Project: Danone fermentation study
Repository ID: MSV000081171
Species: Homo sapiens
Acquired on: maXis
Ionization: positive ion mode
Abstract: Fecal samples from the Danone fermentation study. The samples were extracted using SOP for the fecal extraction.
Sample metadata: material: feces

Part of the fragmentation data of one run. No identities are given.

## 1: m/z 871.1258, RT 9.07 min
871.1133:999 117.0886:511 737.4987:366 447.2949:352 175.1336:324 505.3348:312 563.3701:310 389.2513:299 244.1687:292 621.4203:290 679.4575:257 795.5486:239 869.1436:233 868.6726:225 785.5137:211 863.1213:207 564.3809:197 99.0803:195

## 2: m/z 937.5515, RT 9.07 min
937.5464:999 935.5270:164 807.4222:93 935.7089:71 933.6171:65 337.1033:64 251.1225:56 880.2776:50 935.4443:50 934.7285:46 881.5037:45 923.2319:41 934.6645:41 233.1740:40 653.3579:39 639.2194:38 934.5477:35 87.0484:34

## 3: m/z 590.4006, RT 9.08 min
587.5493:999 588.5510:545 590.4023:398 283.2661:43 310.3073:40 588.3832:34 588.8872:22 215.1438:20 117.0907:19 564.3740:19 563.3681:18 438.8050:18 142.9393:17 233.1679:16 334.2477:16 588.4223:16 561.3514:16 244.1668:16

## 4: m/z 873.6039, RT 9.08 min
873.6043:999 871.6285:193 871.1251:182 117.0906:36 563.3800:33 505.3427:30 621.4188:27 175.1356:25 737.5022:23 215.1468:22 679.4578:20 795.5486:17 233.1766:16 447.2939:16 738.5078:16 853.5783:16 331.2259:15 389.2542:15

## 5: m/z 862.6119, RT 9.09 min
117.0910:999 273.1882:597 175.1324:537 244.1670:491 215.1455:453 233.1757:451 302.2130:424 679.4620:410 563.3784:365 447.2981:362 505.3377:355 101.0955:354 331.2268:320 737.5043:280 186.1219:235 621.4231:226 81.0313:223 445.2792:213

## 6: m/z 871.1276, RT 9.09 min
871.1270:999 505.3383:319 679.4621:267 175.1328:264 117.0909:245 795.5458:224 621.4207:222 447.2929:195 389.2537:191 563.3794:184 853.5925:172 302.2053:125 737.4973:124 233.1744:111 869.1470:111 564.3847:104 738.5037:103 273.1864:101

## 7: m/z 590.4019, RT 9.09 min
587.5476:999 590.4018:903 588.5533:474 186.1217:76 117.0879:67 283.2592:53 247.8265:51 244.1694:44 563.3779:40 310.3106:39 233.1726:38 302.2095:35 81.0316:30 588.3834:30 99.0812:29 175.1324:28 306.2142:27 215.1447:25

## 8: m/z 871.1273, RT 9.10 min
871.1299:999 563.3759:263 679.4631:257 117.0907:219 621.4195:217 737.5021:212 795.5425:206 389.2528:202 175.1323:198 447.2955:182 869.1441:154 505.3371:121 115.0752:116 853.5808:116 868.6527:110 680.4764:104 448.2946:103 99.0805:99

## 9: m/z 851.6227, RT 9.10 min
233.1764:999 117.0920:931 175.1332:861 291.2180:466 108.0868:421 204.1539:400 115.0750:385 101.0953:307 87.0431:260 137.1066:255 849.5941:250 262.1956:226 99.0802:219 349.2627:209 157.1240:175 159.1362:155 808.0045:150 367.2659:136

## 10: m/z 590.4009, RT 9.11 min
590.4016:999 587.5490:444 588.5552:201 117.0916:59 175.1298:51 244.1640:50 247.8318:50 81.0310:49 310.3087:43 99.0792:30 409.2667:28 267.1790:28 438.2935:27 186.1212:27 313.1977:24 380.2520:24 273.1874:23 587.4467:23

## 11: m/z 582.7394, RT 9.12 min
447.2915:999 117.0886:805 244.1674:788 186.1243:764 81.0302:692 409.2740:675 157.1040:638 175.1341:634 247.8318:573 157.1216:484 215.1459:457 273.1898:457 381.2553:433 525.8532:402 351.2359:396 302.2088:392 267.1818:361 525.3463:351

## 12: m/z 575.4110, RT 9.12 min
117.0919:999 108.0857:937 175.1333:672 233.1779:588 215.1526:572 186.1264:550 99.0793:543 137.1082:442 115.0763:430 505.3330:413 337.1029:382 87.0423:327 195.1516:327 157.1046:269 389.2528:267 273.1912:255 291.2116:255 282.2782:243

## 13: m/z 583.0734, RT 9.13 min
247.8296:999 409.2632:739 117.0918:721 244.1650:711 438.2877:521 447.2953:475 389.2521:451 81.0311:415 115.0747:359 505.3359:340 380.2484:332 175.1311:312 467.8155:276 99.0819:258 267.1780:256 186.1253:248 313.1967:248 157.1028:244

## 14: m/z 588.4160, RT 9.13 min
247.8261:999 389.2518:872 186.1217:831 117.0908:708 563.3797:704 81.0304:651 244.1675:544 305.8720:544 505.3375:504 496.3347:459 302.2116:434 99.0810:410 380.7396:397 175.1345:377 564.3769:377 447.2979:348 267.1726:344 409.2702:344

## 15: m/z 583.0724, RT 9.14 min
81.0315:999 389.2544:811 247.8309:734 117.0902:732 438.2876:685 99.0800:631 267.1779:625 228.8187:611 447.2918:535 302.2072:489 467.3162:472 351.2265:467 175.1333:464 273.1894:420 233.1720:418 248.1641:396 215.1456:393 244.1665:374

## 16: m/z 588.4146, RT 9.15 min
215.1443:999 447.2993:832 186.1239:761 505.3296:731 157.1036:668 267.1806:628 389.2500:620 99.0779:590 247.8285:579 563.3732:561 117.0884:553 175.1305:542 467.3029:542 305.8697:516 273.1840:479 81.0320:460 496.8262:412 409.2739:405

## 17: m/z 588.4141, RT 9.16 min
247.8272:999 505.3415:971 467.3098:827 389.2511:750 563.3815:726 447.2942:654 117.0926:590 157.1074:590 81.0313:566 273.1851:550 175.1327:541 267.1751:530 325.2211:522 410.2693:494 409.2684:485 438.7882:445 438.2876:437 99.0803:429

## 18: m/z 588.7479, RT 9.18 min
563.3781:999 389.2520:995 186.1260:943 117.0914:908 447.2906:839 564.3853:724 267.1770:715 248.1643:667 273.1869:646 505.3362:581 380.2423:555 371.2396:504 467.3084:500 305.8741:495 101.0968:478 247.8295:473 351.2332:448 244.1680:400

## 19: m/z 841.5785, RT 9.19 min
841.5820:999 87.0439:472 821.0551:264 820.5537:261 839.5980:179 839.1041:141 838.5973:137 821.5484:134 417.2444:85 203.1302:83 115.0746:81 838.0665:76 839.9101:66 229.1426:62 175.1359:61 533.3192:60 355.2492:56 677.4509:56

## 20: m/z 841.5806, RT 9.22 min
841.5805:999 87.0444:643 839.0976:282 821.0601:272 820.5541:242 839.6028:223 821.5549:187 337.1061:156 838.5881:134 117.0899:96 81.0307:89 99.0840:89 447.2944:88 533.3256:88 707.4700:88 797.5519:85 145.0904:80 365.1385:79

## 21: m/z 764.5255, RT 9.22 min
764.5302:999 762.8745:174 762.5236:137 81.0313:112 763.0179:100 447.2926:82 679.4627:76 99.0798:72 157.1183:64 737.5004:63 762.1975:62 496.3336:52 248.1641:49 438.2940:49 117.0904:47 761.5081:44 383.2766:44 761.0353:44

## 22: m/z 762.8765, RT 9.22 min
762.8771:999 206.1430:595 117.0927:502 496.3319:399 447.2883:357 760.5277:355 184.0720:352 157.1247:346 305.8735:343 621.4104:324 679.4643:318 761.0444:313 186.1209:304 505.3368:304 337.1058:290 737.4882:285 525.3561:282 267.1851:257

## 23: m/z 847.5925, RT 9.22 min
844.0577:999 843.5574:673 844.5609:670 845.0685:322 117.0921:248 175.1329:212 87.0436:141 233.1738:119 99.0790:110 845.5637:100 115.0766:95 821.0602:82 262.1999:75 291.2159:65 101.0946:61 166.1284:61 157.1196:61 349.2566:56

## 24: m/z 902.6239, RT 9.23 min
902.6256:999 900.6408:199 900.1576:153 899.6478:78 899.6976:69 99.0803:61 87.0447:60 337.1057:58 737.5074:57 899.1365:48 233.1786:45 186.1207:41 679.4524:41 365.1438:38 360.2477:36 505.3539:36 900.3565:35 244.1665:34

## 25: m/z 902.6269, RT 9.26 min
902.6258:999 900.6503:276 900.1489:253 734.5306:64 233.1747:43 899.6265:43 737.5048:41 621.4188:31 186.1231:30 679.4614:30 899.6845:27 117.0903:26 505.3321:25 175.1331:25 795.5460:24 447.2958:22 899.9301:21 563.3803:20

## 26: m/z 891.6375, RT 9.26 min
117.0902:999 233.1740:405 244.1636:322 563.3737:313 621.4138:288 331.2186:283 101.0951:270 273.1887:267 87.0429:264 81.0325:249 175.1313:243 389.2505:242 737.5016:237 99.0800:228 505.3446:222 157.1211:213 447.3034:210 853.5874:206

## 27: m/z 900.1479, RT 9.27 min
900.1491:999 679.4648:423 505.3365:296 734.5424:291 117.0913:289 621.4196:251 737.5038:211 895.7161:204 735.5412:196 233.1778:191 447.2914:178 563.3689:175 795.5341:166 814.5442:158 215.1378:153 389.2490:148 896.7036:140 897.6622:129

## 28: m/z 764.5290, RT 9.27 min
764.5290:999 762.5171:547 763.0135:428 762.8818:289 438.2861:90 175.1340:87 117.0923:86 679.4609:81 99.0817:76 186.1246:74 389.2535:72 157.1207:65 101.0959:59 496.3369:57 235.1593:53 563.3780:53 621.4201:52 737.4981:52

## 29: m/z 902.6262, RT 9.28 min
902.6251:999 900.1494:191 900.6511:188 899.6470:34 679.4595:31 447.2933:22 563.3774:22 737.5090:21 621.4201:20 117.0901:20 233.1751:20 505.3341:18 853.5817:17 302.2112:17 899.1689:15 175.1331:15 273.1862:14 899.1095:13

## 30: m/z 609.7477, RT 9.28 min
609.7495:999 389.2484:52 273.1933:51 505.3276:50 607.5004:47 175.1323:46 81.0302:45 186.1235:45 267.1748:41 447.2982:40 563.3900:38 233.1697:37 438.2898:36 117.0923:36 380.2514:35 487.3304:34 329.1886:31 244.1630:30

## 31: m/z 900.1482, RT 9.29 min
900.1470:999 505.3347:407 795.5424:369 563.3766:320 737.5037:285 679.4626:242 117.0924:232 621.4195:227 447.2911:203 389.2495:166 853.5848:164 157.1214:142 175.1293:141 99.0791:137 796.5437:135 81.0300:126 680.4595:113 506.3354:108

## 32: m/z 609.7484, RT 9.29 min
609.7471:999 505.3334:46 247.8294:45 157.1028:44 563.3834:40 81.0305:39 117.0910:39 389.2465:36 186.1240:33 233.1751:32 244.1658:32 305.8737:28 495.8059:27 306.2076:26 387.2354:22 439.2931:22 267.1780:22 371.2444:22

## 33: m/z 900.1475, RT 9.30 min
900.1478:999 563.3779:154 737.5030:151 621.4166:137 795.5428:130 898.1728:114 505.3353:111 447.2913:109 117.0902:106 853.5844:104 679.4680:102 389.2520:83 680.4691:78 897.6777:75 233.1766:68 175.1335:66 244.1664:59 622.4247:57

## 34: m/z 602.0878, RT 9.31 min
447.2919:999 117.0903:990 247.8311:770 438.2870:660 81.0302:654 267.1760:642 186.1242:623 244.1680:505 389.2527:487 99.0820:482 175.1328:445 380.2455:438 409.2657:438 248.1675:424 467.3089:406 302.2112:366 467.8084:364 273.1797:322

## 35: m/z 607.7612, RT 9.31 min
447.2909:999 117.0925:994 273.1862:929 331.2115:849 244.1660:784 389.2499:759 247.8315:744 175.1343:669 81.0302:664 563.3737:649 604.4128:649 505.3402:619 605.4117:595 215.1442:584 545.3735:584 255.1607:544 99.0799:519 228.8131:519

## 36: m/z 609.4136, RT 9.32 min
609.4137:999 186.1233:54 267.1797:52 247.8308:47 505.3344:41 117.0899:33 447.2935:32 175.1317:30 409.2675:26 273.1879:26 81.0307:21 286.8619:21 214.1409:19 467.3178:19 516.3478:18 215.1438:18 563.3755:18 438.7952:17

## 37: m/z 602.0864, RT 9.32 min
247.8314:999 117.0915:900 186.1247:839 505.3401:831 447.2914:798 389.2496:699 215.1481:659 273.1861:655 175.1342:623 302.2107:621 380.2464:600 81.0303:575 438.2938:550 244.1693:533 313.1982:533 496.8305:508 267.1765:439 409.2714:422

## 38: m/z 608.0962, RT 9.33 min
247.8291:999 563.3779:778 117.0894:733 267.1751:704 99.0802:638 186.1255:614 273.1856:571 447.2937:540 175.1328:485 305.8676:473 233.1760:440 248.1651:433 244.1658:419 81.0306:354 505.3445:352 409.2695:345 215.1446:342 313.1956:333

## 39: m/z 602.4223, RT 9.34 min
117.0908:999 247.8313:926 81.0305:874 447.2940:745 215.1471:647 273.1856:615 380.2464:574 438.2881:560 244.1662:513 186.1229:494 331.2182:478 108.0868:474 115.0747:452 389.2458:430 267.1753:403 175.1338:398 99.0795:395 599.7355:393

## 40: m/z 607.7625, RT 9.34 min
505.3333:999 447.2876:921 247.8304:870 389.2548:769 117.0894:735 438.2902:628 267.1743:601 273.1891:601 99.0800:599 409.2625:589 496.3358:567 81.0298:540 244.1656:533 286.8607:525 186.1260:493 306.2051:481 215.1401:457 228.8192:450

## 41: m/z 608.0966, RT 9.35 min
267.1791:999 117.0913:904 186.1252:892 247.8309:862 447.2911:662 505.3310:644 389.2516:565 248.1641:563 244.1658:516 99.0792:491 81.0309:468 467.3129:464 331.2270:432 233.1756:422 305.8677:377 380.7480:365 438.2840:329 273.1853:327

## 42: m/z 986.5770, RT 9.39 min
903.1277:999 902.6236:916 903.6268:445 904.1255:176 904.6249:66 901.6216:43 905.1344:30 901.1521:27 902.1161:24 337.1045:23 982.5809:20 983.1545:18 902.9441:14 213.1059:14 903.2331:14 117.0928:14 964.5820:13 982.6358:13

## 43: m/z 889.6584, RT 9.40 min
887.5999:999 888.1003:928 117.0906:893 273.1863:799 621.4200:688 679.4612:664 244.1657:652 175.1334:620 215.1449:599 737.5010:585 447.2947:550 563.3782:546 302.2091:541 795.5442:531 505.3347:510 389.2509:469 186.1246:442 233.1752:441

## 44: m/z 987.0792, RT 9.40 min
903.1257:999 902.6233:901 903.6276:531 904.1244:233 904.6300:71 901.5919:37 905.1245:37 902.0991:27 983.7524:19 903.2261:16 904.0443:15 903.3597:14 429.2832:13 338.1044:12 902.8621:12 987.0901:12 821.1887:11 87.0438:11

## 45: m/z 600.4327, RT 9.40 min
447.2954:999 247.8311:894 438.2871:785 117.0914:760 389.2549:741 244.1648:711 267.1769:659 505.3341:602 175.1349:572 186.1238:534 81.0305:519 409.2641:456 380.2479:454 273.1853:418 215.1416:385 467.3067:374 467.8118:370 409.7672:355

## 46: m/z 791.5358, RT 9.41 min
791.5273:999 789.5616:197 789.0584:156 99.0799:92 117.0924:89 81.0295:86 788.5365:80 157.1232:79 445.2366:60 322.2183:56 545.3630:53 701.5065:53 626.5225:52 768.5315:51 215.1599:49 224.1749:48 788.8454:48 159.1357:45

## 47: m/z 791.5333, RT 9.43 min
791.5306:999 789.5588:460 789.0543:280 157.1215:198 787.5485:186 206.1409:185 99.0803:153 337.1022:117 87.0459:111 117.0927:109 769.0261:107 788.5347:107 264.1851:103 747.5051:103 768.5351:99 235.1578:79 696.5121:68 621.4135:67

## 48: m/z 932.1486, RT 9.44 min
932.1489:999 930.6438:319 929.6725:206 929.1755:141 930.1656:103 563.3796:76 117.0914:67 928.1583:64 928.6773:45 389.2440:44 912.6182:43 101.0723:43 795.5427:37 881.6186:36 331.2266:32 337.1067:32 929.4800:32 880.6249:31

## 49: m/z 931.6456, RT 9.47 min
931.6462:999 929.6678:183 929.1643:176 928.6473:47 737.5019:39 928.1697:38 175.1326:38 621.4264:37 117.0928:29 563.3747:28 679.4648:28 505.3356:27 81.0326:23 795.5477:23 796.5450:20 447.2925:19 186.1261:19 389.2550:19

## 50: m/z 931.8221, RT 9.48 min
931.8238:999 929.3433:172 929.8466:155 679.5842:31 928.3387:27 928.8305:26 563.4807:24 621.5302:22 911.8074:19 505.4359:18 99.0993:18 389.3232:18 447.3794:18 737.6419:18 175.1672:16 117.1135:15 795.6909:14 215.1893:13

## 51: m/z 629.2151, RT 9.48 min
629.2150:999 117.1137:88 186.1616:70 621.5380:64 81.0461:58 505.4297:55 267.2290:52 325.2840:51 233.2153:44 273.2380:43 389.3262:42 87.0604:40 627.5448:38 190.9359:37 447.3826:36 563.4724:35 503.4281:32 622.5336:30

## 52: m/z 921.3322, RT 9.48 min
917.8040:999 917.2992:918 117.1123:714 244.2138:653 175.1664:620 233.2189:603 302.2642:575 215.1872:574 273.2407:570 621.5374:567 737.6466:550 99.0996:511 505.4298:469 795.6963:468 563.4808:464 447.3765:452 679.5912:416 916.7975:397

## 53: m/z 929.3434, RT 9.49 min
929.3459:999 117.1123:446 795.7020:366 679.5851:319 621.5392:311 505.4337:310 563.4827:283 447.3758:252 737.6393:250 796.6973:232 389.3325:190 622.5404:158 853.7522:156 927.3701:155 87.0606:144 175.1626:142 233.2190:139 506.4326:124

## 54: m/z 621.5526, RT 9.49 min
117.1135:999 247.8772:722 447.3844:716 409.3422:707 619.5529:704 619.4818:692 619.5217:627 619.6414:557 186.1611:535 438.3756:409 351.7919:390 157.1543:387 445.3584:375 99.0996:372 467.4026:360 233.2201:357 244.2139:353 619.2013:344

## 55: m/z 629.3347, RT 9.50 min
629.3357:999 267.2795:47 117.1353:47 389.4001:45 175.2003:39 99.1190:36 81.0617:35 447.4615:35 496.5186:32 563.5923:31 233.2623:30 302.3186:30 215.2266:30 248.2615:29 273.2909:28 286.9645:28 305.9871:27 186.1971:27

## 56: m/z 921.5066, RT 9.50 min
117.1357:999 917.4753:922 917.9766:707 175.1991:688 621.6539:555 244.2588:539 505.5246:510 563.5891:506 447.4664:489 101.1351:465 233.2619:463 99.1182:453 737.7769:445 215.2284:439 916.9752:423 273.2910:392 795.8514:392 679.7177:386

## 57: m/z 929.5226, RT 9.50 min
929.5253:999 679.7153:311 505.5294:306 563.5946:298 737.7802:290 117.1345:284 621.6602:263 447.4590:233 795.8472:232 99.1162:155 680.7199:148 911.9766:147 389.4021:138 927.5364:134 853.9028:133 912.9721:128 302.3196:116 175.2002:109

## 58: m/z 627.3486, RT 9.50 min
621.6580:999 117.1353:777 267.2813:717 247.9250:660 447.4652:647 409.4250:637 563.5925:620 389.3995:587 99.1170:581 505.5244:504 186.1933:471 233.2660:458 467.4863:435 157.1823:421 215.2250:418 157.1640:411 175.2001:405 244.2638:392

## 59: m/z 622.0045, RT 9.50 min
619.6028:999 618.9788:469 175.1996:462 447.4675:424 117.1346:408 619.6722:377 244.2596:350 505.5270:335 389.4051:324 619.3165:312 81.0619:275 247.9263:266 438.4642:260 351.3611:244 215.2248:243 331.3373:228 409.4210:227 438.9502:222

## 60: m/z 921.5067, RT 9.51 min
117.1356:999 917.4734:930 917.9711:791 244.2591:731 175.1988:598 101.1350:589 302.3247:570 273.2907:559 233.2637:513 795.8456:491 186.1962:448 215.2280:448 679.7213:438 621.6578:435 447.4648:425 99.1184:407 87.0767:390 916.9687:380
